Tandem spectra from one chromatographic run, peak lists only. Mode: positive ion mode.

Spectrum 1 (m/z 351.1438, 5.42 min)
peak_mz <- c(109.0651, 145.1013, 157.1010, 159.1168, 171.1167, 173.0960, 199.1116, 203.1064, 213.1272, 217.1225, 227.1070, 231.1014, 231.1375, 241.1220, 245.1167, 259.1323, 269.1175, 269.1537, 273.1132, 287.1282, 287.1640, 291.1240, 305.1387, 315.1224, 315.1596, 333.1336, 333.1701, 351.1426)
i <- c(176, 232, 219, 189, 249, 184, 269, 204, 220, 221, 262, 177, 202, 268, 296, 330, 216, 199, 220, 485, 236, 190, 380, 281, 284, 531, 309, 1000)

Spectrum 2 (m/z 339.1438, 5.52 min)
peak_mz <- c(119.0857, 133.1013, 145.1012, 159.1168, 161.0961, 171.1168, 173.0961, 175.1116, 177.0909, 187.1118, 201.0910, 205.1221, 215.1067, 219.1015, 229.1220, 233.1169, 243.1008, 247.1323, 257.1168, 261.1121, 275.1272, 275.1632, 293.1387, 303.1220, 303.1587, 321.1321, 321.1692, 339.1408)
i <- c(151, 131, 158, 156, 129, 126, 175, 127, 130, 171, 144, 138, 218, 137, 194, 192, 125, 156, 194, 195, 269, 126, 215, 203, 181, 303, 199, 1000)

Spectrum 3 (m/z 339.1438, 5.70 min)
peak_mz <- c(105.0703, 109.0651, 119.0857, 133.1013, 145.1012, 159.1169, 171.1168, 173.0961, 187.1121, 201.0906, 205.1224, 215.1070, 217.1222, 219.1017, 229.1223, 233.1170, 247.1329, 257.1177, 257.1539, 261.1130, 275.1282, 275.1641, 293.1387, 303.1233, 303.1595, 321.1337, 321.1703, 339.1426)
i <- c(339, 366, 363, 342, 391, 390, 357, 456, 439, 338, 368, 542, 352, 481, 509, 470, 404, 381, 360, 531, 663, 393, 480, 402, 574, 770, 559, 1000)

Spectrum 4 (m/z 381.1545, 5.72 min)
peak_mz <- c(107.0858, 109.0651, 119.0857, 157.1014, 171.1167, 173.0961, 187.1116, 199.1115, 211.1122, 215.1067, 229.1223, 243.1382, 257.1173, 271.1332, 275.1282, 285.1125, 289.1438, 299.1278, 299.1642, 303.1232, 317.1383, 317.1749, 335.1497, 345.1326, 345.1703, 363.1441, 363.1816, 381.1532)
i <- c(261, 259, 299, 261, 302, 283, 284, 287, 257, 351, 475, 304, 413, 382, 261, 256, 356, 392, 317, 375, 585, 309, 477, 384, 442, 587, 306, 1000)

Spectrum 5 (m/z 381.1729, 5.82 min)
peak_mz <- c(75.0270, 93.0704, 105.0703, 107.0859, 119.0857, 133.1013, 135.0806, 143.0857, 145.1012, 157.1011, 159.1169, 161.0961, 171.1168, 173.0963, 175.1117, 185.1326, 213.1272, 215.1069, 229.1223, 257.1190, 271.1350, 299.1299, 317.1405, 335.1513, 345.1724, 363.1455, 363.1830, 381.1755)
i <- c(199, 146, 204, 158, 267, 177, 161, 250, 177, 240, 157, 159, 347, 154, 180, 218, 148, 146, 160, 145, 163, 146, 224, 144, 208, 177, 183, 1000)

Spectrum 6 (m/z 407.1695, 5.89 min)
peak_mz <- c(93.0704, 105.0704, 107.0859, 109.0651, 119.0858, 157.1011, 159.0805, 161.0960, 171.1169, 241.1225, 255.1383, 269.1182, 283.1332, 297.1490, 301.1439, 315.1592, 325.1435, 325.1803, 329.1390, 343.1542, 343.1909, 347.1502, 361.1641, 371.1485, 371.1876, 389.1566, 389.1986, 407.1686)
i <- c(132, 141, 132, 142, 144, 160, 153, 134, 150, 172, 172, 144, 187, 222, 151, 186, 209, 149, 174, 328, 147, 141, 280, 220, 156, 396, 149, 1000)

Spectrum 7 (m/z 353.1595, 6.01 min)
peak_mz <- c(107.0859, 119.0859, 123.0807, 133.1014, 145.1011, 159.1168, 161.0964, 173.0962, 187.1118, 189.0909, 201.1275, 215.1065, 229.1223, 233.1167, 243.1379, 245.1537, 247.1325, 257.1178, 261.1482, 271.1332, 275.1282, 289.1437, 293.1385, 307.1545, 317.1385, 317.1753, 335.1485, 353.1577)
i <- c(381, 384, 360, 338, 395, 430, 351, 389, 444, 342, 393, 431, 687, 358, 660, 326, 445, 447, 396, 494, 491, 907, 327, 562, 696, 345, 903, 1000)

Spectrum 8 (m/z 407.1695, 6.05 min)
peak_mz <- c(83.0497, 109.0652, 119.0857, 157.1010, 159.0803, 171.1165, 173.0963, 183.1167, 199.1115, 241.1225, 255.1383, 269.1524, 283.1331, 297.1487, 301.1436, 311.1281, 315.1593, 325.1438, 325.1801, 329.1387, 343.1539, 343.1913, 361.1651, 371.1487, 371.1862, 389.1591, 389.2001, 407.1687)
i <- c(130, 137, 141, 144, 134, 163, 135, 127, 132, 160, 160, 146, 195, 226, 141, 128, 185, 185, 163, 194, 347, 152, 219, 187, 177, 316, 207, 1000)

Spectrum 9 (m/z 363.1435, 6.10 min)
peak_mz <- c(117.0550, 119.0857, 157.1012, 171.1167, 173.0962, 199.1115, 211.1124, 215.1066, 225.1278, 229.1220, 239.1430, 243.1380, 257.1176, 257.1537, 271.1337, 281.1539, 285.1125, 285.1489, 299.1282, 299.1645, 303.1601, 317.1386, 317.1754, 327.1227, 327.1596, 345.1327, 345.1713, 363.1419)
i <- c(162, 147, 156, 178, 141, 153, 160, 165, 161, 182, 160, 141, 159, 179, 165, 147, 141, 167, 193, 285, 141, 225, 240, 158, 254, 308, 365, 1000)

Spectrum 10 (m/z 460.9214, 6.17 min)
peak_mz <- c(78.0141, 79.0218, 81.0706, 92.0296, 93.0704, 95.0497, 100.0524, 105.0702, 107.0858, 109.0652, 119.0860, 121.0648, 121.1013, 125.0963, 127.0392, 133.1011, 135.0472, 135.0805, 157.1013, 163.0156, 171.1168, 178.0667, 236.0721, 443.1584, 443.2189, 460.9199)
i <- c(51, 202, 34, 54, 45, 40, 108, 44, 43, 32, 36, 35, 32, 33, 1000, 35, 38, 40, 34, 61, 34, 43, 34, 33, 31, 39)

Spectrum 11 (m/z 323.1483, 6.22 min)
peak_mz <- c(107.0860, 119.0858, 133.1014, 145.1013, 151.0756, 157.1012, 159.1171, 171.1168, 173.1326, 175.1118, 189.0909, 189.1274, 199.1118, 203.1066, 217.1224, 231.1376, 235.1326, 241.1219, 245.1169, 259.1333, 259.1694, 263.1269, 277.1438, 287.1282, 287.1643, 305.1385, 305.1750, 323.1475)
i <- c(137, 149, 139, 131, 130, 161, 147, 170, 183, 146, 130, 125, 137, 172, 249, 193, 350, 126, 201, 269, 130, 149, 203, 169, 191, 309, 249, 1000)

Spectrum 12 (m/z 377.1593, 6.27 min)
peak_mz <- c(105.0704, 107.0860, 109.0652, 119.0860, 145.1014, 157.1014, 161.0963, 171.1168, 173.0962, 183.1169, 197.1322, 211.1123, 225.1276, 243.1378, 253.1223, 271.1333, 285.1487, 295.1329, 299.1285, 313.1435, 313.1798, 317.1392, 331.1545, 341.1404, 341.1758, 359.1490, 359.1864, 377.1580)
i <- c(116, 134, 132, 152, 117, 127, 120, 179, 126, 141, 117, 135, 135, 129, 135, 166, 171, 120, 145, 223, 147, 121, 190, 209, 148, 318, 181, 1000)

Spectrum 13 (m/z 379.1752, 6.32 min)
peak_mz <- c(84.0814, 105.0702, 133.1014, 135.0805, 143.1180, 145.1013, 157.1013, 171.1169, 173.0962, 199.1120, 213.1273, 215.1071, 227.1429, 229.1222, 241.1221, 255.1376, 269.1541, 273.1490, 283.1335, 287.1646, 297.1489, 301.1436, 315.1594, 319.1547, 333.1702, 343.1544, 361.1650, 379.1741)
i <- c(154, 137, 145, 143, 395, 163, 173, 160, 144, 148, 164, 141, 149, 144, 162, 212, 171, 193, 166, 178, 261, 201, 355, 157, 271, 344, 440, 1000)

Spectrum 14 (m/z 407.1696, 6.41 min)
peak_mz <- c(95.0497, 107.0860, 109.0650, 119.0859, 133.1014, 135.0806, 171.1170, 173.0961, 187.1116, 213.1272, 227.1069, 241.1223, 255.1380, 283.1333, 297.1487, 301.1437, 315.1595, 325.1432, 325.1801, 329.1382, 343.1538, 343.1917, 361.1648, 371.1483, 371.1862, 389.1585, 389.1998, 407.1682)
i <- c(150, 161, 190, 201, 151, 168, 152, 148, 149, 152, 154, 182, 179, 191, 208, 148, 179, 179, 211, 173, 314, 188, 215, 182, 200, 329, 276, 1000)

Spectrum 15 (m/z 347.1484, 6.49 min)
peak_mz <- c(95.0860, 105.0703, 107.0860, 119.0858, 133.1012, 145.1012, 157.1014, 159.0806, 159.1168, 171.1169, 173.0960, 183.1166, 199.1118, 227.1069, 229.1223, 241.1224, 241.1585, 255.1382, 269.1535, 283.1335, 283.1696, 287.1288, 301.1438, 301.1804, 311.1646, 329.1383, 329.1754, 347.1473)
i <- c(125, 131, 155, 166, 141, 141, 146, 122, 179, 158, 124, 132, 152, 120, 140, 158, 123, 201, 131, 184, 201, 119, 263, 147, 157, 272, 351, 1000)

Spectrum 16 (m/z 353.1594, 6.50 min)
peak_mz <- c(93.0705, 107.0859, 119.0858, 133.1013, 145.1012, 157.1009, 159.1168, 173.0961, 173.1325, 187.1118, 201.1275, 215.1068, 229.1223, 243.1379, 247.1325, 257.1167, 261.1488, 271.1333, 275.1282, 289.1440, 289.1800, 307.1543, 317.1385, 317.1752, 335.1486, 335.1859, 336.1512, 353.1581)
i <- c(359, 499, 464, 435, 418, 369, 440, 453, 373, 512, 412, 420, 699, 589, 449, 391, 425, 472, 541, 706, 411, 597, 491, 573, 733, 501, 382, 1000)

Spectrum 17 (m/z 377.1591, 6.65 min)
peak_mz <- c(93.0703, 107.0859, 109.0650, 119.0858, 121.1015, 135.0805, 157.1012, 159.0803, 171.1167, 173.0962, 225.1277, 243.1377, 253.1227, 257.1173, 267.1382, 271.1335, 285.1488, 299.1286, 313.1435, 313.1800, 317.1392, 331.1539, 331.1911, 341.1379, 341.1752, 359.1482, 359.1859, 377.1576)
i <- c(121, 155, 123, 124, 123, 158, 154, 121, 129, 155, 127, 125, 142, 137, 134, 143, 142, 126, 212, 181, 147, 189, 124, 136, 154, 286, 264, 1000)

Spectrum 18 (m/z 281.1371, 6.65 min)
peak_mz <- c(105.0703, 107.0859, 119.0858, 121.1015, 123.0809, 133.1014, 135.0805, 145.1012, 147.0805, 147.1168, 157.1011, 159.1167, 161.0962, 175.1118, 179.1062, 189.0909, 189.1271, 203.1066, 207.1013, 217.1226, 221.1163, 235.1321, 245.1169, 245.1537, 249.1111, 263.1281, 263.1645, 281.1368)
i <- c(90, 104, 104, 76, 86, 128, 77, 72, 73, 96, 87, 83, 123, 151, 77, 99, 106, 186, 78, 163, 134, 167, 97, 104, 93, 154, 146, 1000)

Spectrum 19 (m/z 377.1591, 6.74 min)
peak_mz <- c(93.0704, 107.0859, 119.0858, 133.1013, 145.1012, 157.1012, 159.1173, 161.0961, 171.1167, 173.0961, 183.1164, 211.1123, 225.1277, 229.1220, 243.1381, 253.1225, 271.1332, 285.1488, 299.1285, 313.1434, 313.1800, 317.1386, 331.1542, 331.1907, 341.1754, 359.1483, 359.1861, 377.1577)
i <- c(139, 130, 149, 141, 128, 170, 126, 122, 137, 146, 141, 135, 145, 169, 138, 125, 155, 165, 169, 220, 208, 146, 219, 122, 215, 282, 280, 1000)

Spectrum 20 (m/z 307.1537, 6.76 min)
peak_mz <- c(83.0498, 95.0861, 107.0860, 109.0652, 109.1016, 119.0858, 121.1014, 123.0808, 133.1013, 145.1012, 151.0755, 157.1011, 159.1170, 173.0963, 173.1326, 187.1119, 189.1274, 201.1278, 215.1067, 229.1222, 243.1381, 247.1324, 261.1490, 271.1334, 271.1696, 289.1440, 289.1801, 307.1529)
i <- c(185, 113, 149, 132, 235, 164, 112, 125, 112, 150, 199, 125, 178, 185, 143, 188, 127, 167, 131, 183, 199, 161, 242, 131, 148, 307, 253, 1000)

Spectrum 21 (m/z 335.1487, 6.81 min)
peak_mz <- c(93.0704, 105.0703, 107.0859, 119.0858, 145.1012, 157.1010, 159.1170, 171.1168, 173.0960, 173.1326, 185.1323, 187.1118, 201.1277, 215.1066, 229.1224, 243.1380, 257.1175, 257.1539, 271.1333, 271.1694, 275.1284, 289.1438, 289.1797, 299.1279, 299.1645, 317.1378, 317.1750, 335.1472)
i <- c(191, 191, 216, 222, 270, 248, 234, 259, 238, 225, 196, 255, 197, 217, 289, 278, 213, 223, 337, 409, 193, 401, 258, 193, 337, 466, 510, 1000)

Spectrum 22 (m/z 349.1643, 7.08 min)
peak_mz <- c(95.0860, 107.0858, 109.0651, 119.0857, 133.1012, 135.0806, 145.1013, 157.1009, 159.1167, 171.1167, 173.0961, 183.1166, 187.1120, 197.1326, 229.1222, 239.1432, 243.1376, 257.1535, 271.1332, 285.1487, 285.1851, 289.1435, 303.1592, 313.1433, 313.1802, 331.1541, 331.1906, 349.1634)
i <- c(163, 199, 154, 194, 160, 156, 166, 233, 173, 218, 160, 174, 155, 181, 206, 180, 209, 247, 192, 342, 197, 175, 401, 222, 207, 496, 288, 1000)

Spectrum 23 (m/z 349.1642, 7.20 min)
peak_mz <- c(93.0704, 95.0860, 107.0859, 119.0858, 121.1014, 123.0807, 133.1013, 145.1011, 157.1012, 159.1167, 171.1166, 173.0963, 183.1168, 197.1329, 225.1279, 229.1220, 243.1380, 257.1539, 271.1333, 285.1487, 285.1848, 289.1439, 303.1592, 313.1432, 313.1801, 331.1540, 331.1910, 349.1628)
i <- c(158, 174, 190, 186, 150, 155, 156, 165, 179, 163, 201, 172, 165, 152, 172, 198, 236, 214, 193, 277, 193, 153, 245, 199, 197, 374, 292, 1000)

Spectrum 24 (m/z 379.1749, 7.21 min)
peak_mz <- c(93.0703, 95.0860, 107.0859, 119.0857, 123.0807, 133.1013, 135.0805, 145.1014, 157.1010, 159.1166, 161.0961, 171.1170, 173.0961, 187.1116, 241.1222, 255.1382, 273.1485, 287.1643, 301.1435, 315.1591, 319.1541, 333.1694, 343.1534, 343.1911, 361.1642, 361.2020, 362.1672, 379.1731)
i <- c(202, 196, 257, 227, 197, 218, 275, 249, 211, 231, 200, 242, 216, 207, 235, 284, 251, 219, 311, 401, 210, 282, 273, 205, 385, 196, 230, 1000)

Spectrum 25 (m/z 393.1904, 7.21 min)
peak_mz <- c(81.0705, 87.0446, 95.0860, 107.0860, 109.0653, 109.1016, 119.0858, 121.1014, 133.1011, 135.0805, 157.1012, 159.1169, 161.0960, 171.1166, 173.0961, 185.1322, 187.1121, 255.1390, 269.1539, 283.1692, 297.1485, 301.1438, 315.1592, 329.1745, 331.2252, 357.1690, 375.1800, 393.1891)
i <- c(191, 221, 169, 204, 145, 141, 205, 143, 188, 150, 181, 181, 144, 145, 174, 144, 149, 151, 161, 137, 150, 142, 224, 245, 145, 198, 336, 1000)

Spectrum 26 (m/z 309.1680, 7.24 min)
peak_mz <- c(93.0702, 95.0860, 109.0651, 119.0859, 121.1014, 123.0805, 133.1012, 145.1013, 149.0961, 151.0753, 157.1012, 159.1168, 161.0959, 171.1169, 175.1118, 189.0908, 189.1274, 203.1069, 217.1221, 231.1019, 231.1377, 245.1535, 249.1478, 263.1636, 273.1479, 291.1581, 291.1943, 309.1667)
i <- c(48, 54, 55, 59, 58, 60, 59, 63, 49, 46, 53, 61, 57, 52, 57, 51, 56, 58, 59, 63, 71, 78, 50, 50, 59, 110, 54, 1000)

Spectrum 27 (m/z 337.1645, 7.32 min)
peak_mz <- c(95.0860, 105.0703, 119.0858, 121.1015, 123.0807, 131.0856, 133.1012, 135.0806, 145.1011, 151.0755, 157.1011, 159.1168, 171.1166, 173.0960, 191.1064, 217.1222, 231.1377, 235.1326, 245.1536, 259.1325, 273.1487, 277.1417, 291.1594, 301.1435, 301.1799, 319.1532, 319.1905, 337.1626)
i <- c(150, 159, 194, 140, 143, 278, 153, 148, 195, 170, 153, 153, 163, 144, 150, 153, 179, 362, 198, 205, 260, 166, 172, 260, 145, 347, 219, 1000)

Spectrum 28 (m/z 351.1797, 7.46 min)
peak_mz <- c(81.0705, 95.0860, 99.0809, 105.0703, 107.0858, 109.0651, 109.1016, 119.0859, 121.1013, 133.1013, 135.0806, 145.1012, 157.1012, 159.1169, 161.0963, 171.1169, 187.1118, 227.1432, 231.1375, 245.1529, 259.1695, 269.1537, 273.1487, 287.1644, 305.1751, 315.1592, 333.1694, 351.1785)
i <- c(147, 183, 234, 144, 206, 160, 142, 161, 146, 169, 148, 193, 198, 160, 144, 151, 146, 192, 150, 165, 186, 187, 226, 326, 185, 246, 344, 1000)

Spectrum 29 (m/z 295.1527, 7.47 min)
peak_mz <- c(93.0704, 95.0860, 105.0702, 107.0859, 109.1015, 119.0858, 121.1014, 123.0807, 133.1013, 145.1013, 147.1169, 149.0961, 161.0961, 161.1325, 171.1171, 175.1119, 189.1275, 193.0860, 217.1222, 221.0804, 231.1380, 235.1325, 249.1477, 259.1334, 263.0917, 277.1438, 277.1797, 295.1524)
i <- c(146, 197, 148, 204, 164, 226, 174, 157, 202, 150, 188, 152, 183, 151, 151, 204, 250, 224, 329, 171, 216, 308, 203, 148, 216, 293, 192, 1000)

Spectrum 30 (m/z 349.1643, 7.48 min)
peak_mz <- c(81.0705, 95.0861, 107.0859, 109.1016, 119.0859, 121.1013, 133.1014, 135.0805, 145.1013, 157.1014, 159.1167, 171.1168, 183.1167, 187.1119, 197.1323, 229.1221, 243.1380, 257.1535, 271.1333, 285.1486, 285.1847, 303.1592, 303.1953, 313.1433, 313.1800, 331.1536, 331.1910, 349.1628)
i <- c(213, 212, 270, 202, 252, 196, 219, 220, 222, 211, 198, 223, 184, 182, 186, 189, 236, 279, 218, 312, 265, 300, 179, 215, 293, 399, 397, 1000)

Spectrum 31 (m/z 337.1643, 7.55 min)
peak_mz <- c(93.0704, 95.0860, 105.0704, 107.0859, 119.0857, 121.1013, 123.0804, 133.1014, 145.1011, 151.0753, 157.1012, 159.1168, 171.1167, 185.1325, 213.1279, 217.1220, 231.1378, 245.1536, 259.1332, 273.1487, 273.1848, 291.1595, 301.1434, 301.1796, 319.1539, 319.1905, 319.2274, 337.1628)
i <- c(191, 276, 186, 279, 258, 200, 199, 243, 193, 211, 192, 224, 229, 214, 212, 250, 284, 260, 285, 311, 219, 253, 332, 231, 442, 281, 499, 1000)

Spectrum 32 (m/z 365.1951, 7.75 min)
peak_mz <- c(93.0703, 95.0860, 105.0703, 107.0861, 109.0653, 109.1014, 119.0859, 123.0807, 133.1012, 145.1013, 157.1012, 159.1170, 171.1169, 173.1326, 185.1325, 199.1119, 217.1220, 231.1018, 269.1537, 283.1698, 287.1645, 301.1802, 305.1387, 319.1910, 329.1746, 347.1475, 347.1857, 365.1947)
i <- c(157, 133, 117, 192, 129, 124, 145, 117, 147, 132, 155, 156, 152, 138, 127, 128, 117, 160, 129, 184, 135, 247, 170, 157, 229, 135, 301, 1000)

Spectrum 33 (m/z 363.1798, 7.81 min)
peak_mz <- c(95.0860, 107.0859, 119.0859, 121.1013, 133.1013, 145.1011, 157.1015, 159.1167, 161.0961, 171.1167, 173.0961, 197.1326, 203.1064, 225.1275, 229.1224, 243.1379, 257.1539, 271.1694, 281.1540, 285.1486, 299.1643, 303.1596, 317.1749, 327.1592, 331.1175, 345.1696, 345.2065, 363.1783)
i <- c(187, 183, 192, 168, 209, 209, 184, 155, 169, 192, 155, 147, 148, 154, 154, 155, 193, 188, 148, 275, 340, 180, 277, 221, 198, 390, 181, 1000)

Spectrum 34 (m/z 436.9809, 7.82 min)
peak_mz <- c(96.9611, 101.0158, 109.0110, 110.0187, 113.0600, 144.9874, 146.9762, 180.9640, 186.9977, 325.0059)
i <- c(62, 32, 46, 32, 166, 1000, 100, 113, 38, 48)

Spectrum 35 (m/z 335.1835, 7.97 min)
peak_mz <- c(81.0705, 85.0654, 93.0704, 95.0860, 97.0289, 105.0704, 107.0859, 109.1015, 119.0857, 121.1013, 133.1012, 145.1011, 157.1013, 159.1170, 171.1165, 173.0960, 187.1118, 215.1067, 233.1172, 243.1380, 257.1534, 271.1690, 289.1794, 299.1637, 317.1377, 317.1745, 317.2118, 335.1830)
i <- c(40, 101, 39, 55, 44, 41, 56, 46, 54, 45, 46, 44, 43, 53, 48, 40, 43, 49, 65, 45, 48, 57, 48, 53, 41, 87, 53, 1000)

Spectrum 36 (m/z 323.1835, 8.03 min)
peak_mz <- c(93.0704, 95.0861, 97.0653, 97.1016, 107.0860, 109.1015, 111.1171, 119.0858, 121.1014, 133.1012, 139.1117, 145.1013, 147.1171, 149.0233, 157.1014, 157.1222, 159.1167, 161.0961, 171.1172, 175.1116, 203.1066, 245.1535, 259.1691, 261.1840, 277.1796, 287.1639, 305.1740, 323.1828)
i <- c(77, 72, 58, 68, 66, 54, 62, 70, 74, 55, 67, 67, 53, 75, 56, 68, 57, 59, 55, 57, 66, 75, 77, 75, 60, 83, 134, 1000)

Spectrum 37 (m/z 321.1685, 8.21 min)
peak_mz <- c(81.0705, 93.0705, 95.0860, 105.0703, 107.0860, 109.0651, 109.1015, 119.0857, 121.1015, 133.1013, 145.1012, 147.1168, 159.1169, 161.0961, 173.1326, 201.1276, 215.1435, 229.1229, 243.1380, 257.1538, 261.1479, 275.1644, 275.2004, 285.1485, 285.1851, 303.1590, 303.1955, 321.1678)
i <- c(66, 63, 84, 73, 89, 63, 73, 81, 75, 80, 79, 66, 88, 63, 68, 71, 62, 65, 113, 98, 97, 106, 70, 85, 84, 143, 133, 1000)

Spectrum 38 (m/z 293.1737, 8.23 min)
peak_mz <- c(81.0705, 93.0704, 95.0861, 101.0602, 102.0636, 105.0703, 107.0859, 109.1016, 119.0858, 121.1015, 131.0858, 133.1013, 145.1012, 147.1169, 148.0217, 159.1168, 173.0962, 173.1326, 187.1120, 191.1068, 209.0201, 215.1068, 233.1167, 247.1693, 275.1283, 275.1646, 275.2006, 293.1730)
i <- c(72, 71, 80, 130, 71, 75, 83, 67, 85, 83, 67, 101, 88, 70, 106, 86, 92, 81, 88, 73, 107, 72, 95, 84, 81, 147, 99, 1000)

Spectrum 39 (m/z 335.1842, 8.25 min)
peak_mz <- c(81.0704, 93.0703, 95.0860, 105.0702, 107.0859, 109.1014, 119.0858, 121.1014, 123.0807, 133.1014, 145.1013, 149.0963, 157.1012, 159.1166, 161.0965, 171.1167, 173.1326, 187.1118, 215.1071, 229.1231, 243.1379, 257.1536, 271.1696, 275.1628, 289.1800, 299.1643, 317.1750, 335.1836)
i <- c(76, 86, 87, 88, 115, 79, 104, 114, 101, 109, 103, 81, 88, 101, 91, 90, 82, 93, 85, 85, 83, 102, 124, 76, 130, 115, 244, 1000)

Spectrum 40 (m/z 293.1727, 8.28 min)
peak_mz <- c(81.0705, 93.0704, 95.0859, 105.0703, 107.0860, 109.1014, 119.0856, 121.1014, 123.0806, 133.1011, 135.0805, 145.1010, 147.1170, 148.0216, 149.0962, 159.1169, 173.0963, 173.1322, 187.1116, 209.0204, 215.1068, 215.1431, 233.1169, 233.1535, 247.1696, 275.1638, 275.1999, 293.1722)
i <- c(52, 50, 64, 53, 64, 48, 55, 65, 55, 57, 46, 73, 53, 59, 112, 69, 60, 60, 58, 51, 50, 60, 51, 52, 61, 116, 49, 1000)

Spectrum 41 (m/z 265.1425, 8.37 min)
peak_mz <- c(81.0705, 95.0496, 95.0860, 105.0703, 107.0859, 109.0652, 119.0857, 121.1014, 123.0807, 131.0858, 133.1011, 135.0440, 135.0805, 145.1012, 149.0962, 159.1168, 163.1117, 173.1327, 187.1117, 191.1065, 205.1222, 205.1586, 219.1380, 233.0804, 233.1166, 247.1332, 247.1694, 265.1417)
i <- c(96, 91, 115, 86, 89, 83, 91, 99, 159, 78, 82, 108, 86, 106, 83, 131, 86, 85, 125, 121, 174, 86, 141, 114, 130, 119, 150, 1000)

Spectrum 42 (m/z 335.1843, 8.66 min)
peak_mz <- c(81.0706, 95.0860, 97.0290, 107.0861, 109.0651, 109.1016, 119.0858, 121.1014, 123.0806, 133.1013, 145.1013, 157.1011, 159.1168, 171.1170, 173.1326, 205.1221, 215.1428, 233.1173, 257.1533, 267.1751, 271.1697, 275.1638, 289.1801, 299.2007, 303.1592, 317.1747, 317.2115, 335.1836)
i <- c(101, 118, 152, 104, 88, 93, 130, 107, 87, 99, 99, 99, 106, 91, 91, 89, 118, 232, 106, 88, 108, 94, 110, 167, 140, 158, 229, 1000)

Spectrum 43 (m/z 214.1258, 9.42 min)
peak_mz <- c(102.0012, 214.1259)
i <- c(1000, 434)

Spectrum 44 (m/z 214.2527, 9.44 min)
peak_mz <- c(102.0012, 214.2529)
i <- c(1000, 710)

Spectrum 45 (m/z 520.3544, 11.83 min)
peak_mz <- c(265.0621, 335.1403, 405.2186, 475.2967)
i <- c(532, 544, 1000, 333)

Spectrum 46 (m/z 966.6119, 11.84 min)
peak_mz <- c(265.0622, 335.1404, 405.2187, 475.2969)
i <- c(300, 439, 1000, 549)

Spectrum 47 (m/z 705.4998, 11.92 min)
peak_mz <- c(85.1018, 91.0580, 149.0453, 167.0554, 223.0640, 224.0638, 285.0074, 286.0097, 287.0076, 288.0092, 299.0602, 300.0604, 301.0583, 302.0620, 327.0779, 355.0693, 356.0702, 357.0679, 358.0671, 359.0284, 360.0284, 361.0268, 362.0257, 373.0984, 432.0884, 453.2186, 579.3601, 705.5008)
i <- c(198, 296, 47, 72, 75, 70, 69, 76, 97, 47, 78, 68, 99, 53, 1000, 84, 132, 150, 112, 76, 117, 123, 69, 47, 58, 495, 513, 783)

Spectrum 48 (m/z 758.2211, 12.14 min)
peak_mz <- c(91.0580, 109.1015, 135.1171, 149.0447, 167.0555, 221.0846, 225.0439, 227.0232, 239.0953, 281.0508, 283.0308, 285.0089, 285.2429, 299.0615, 341.0194, 342.9993, 344.9775, 355.0701, 359.0286, 415.0388, 429.0877, 503.1085, 535.2055)
i <- c(297, 35, 31, 221, 376, 147, 197, 39, 241, 177, 77, 75, 35, 1000, 72, 35, 165, 168, 414, 147, 107, 55, 30)

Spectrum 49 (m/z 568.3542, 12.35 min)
peak_mz <- c(327.0779, 397.1562, 467.2343, 537.3127)
i <- c(410, 302, 352, 1000)

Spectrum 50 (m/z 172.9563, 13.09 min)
peak_mz <- c(90.9037, 97.0081, 99.0037, 100.0247, 100.1125, 104.0090, 108.9141, 122.0195, 128.1435, 131.9299, 132.0037, 145.0353, 149.9404, 150.0142, 172.9565)
i <- c(306, 32, 161, 85, 48, 54, 31, 852, 32, 312, 438, 51, 589, 1000, 72)

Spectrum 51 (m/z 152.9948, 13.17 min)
peak_mz <- c(79.9970, 88.0048, 88.9529, 89.0025, 97.0099, 98.0077, 100.0148, 101.0117, 102.0224, 107.0859, 111.9687, 112.0183, 115.9645, 117.9598, 118.9680, 129.9791, 130.0167, 133.9745, 135.9702, 140.9755, 152.9946)
i <- c(68, 146, 240, 792, 33, 303, 169, 104, 33, 36, 1000, 198, 67, 312, 42, 240, 58, 39, 161, 90, 50)

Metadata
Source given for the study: environmental samples
Acquired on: Q Exactive
Preparation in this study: Seawater spiked with xenobiotics, stored at pH 2 or pH 7 for 20 h, solid phase extraction on PPL resin, LC-MS on Q Exactive.
Study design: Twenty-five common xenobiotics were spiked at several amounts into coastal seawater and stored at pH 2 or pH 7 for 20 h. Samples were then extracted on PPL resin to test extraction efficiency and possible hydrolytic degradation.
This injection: material: seawater extracted on PPL resin; setting: coastal seawater pier; storage ph: 2; treatment: xenobiotic mix spike; dose: 10 ng; time: 20 h
Data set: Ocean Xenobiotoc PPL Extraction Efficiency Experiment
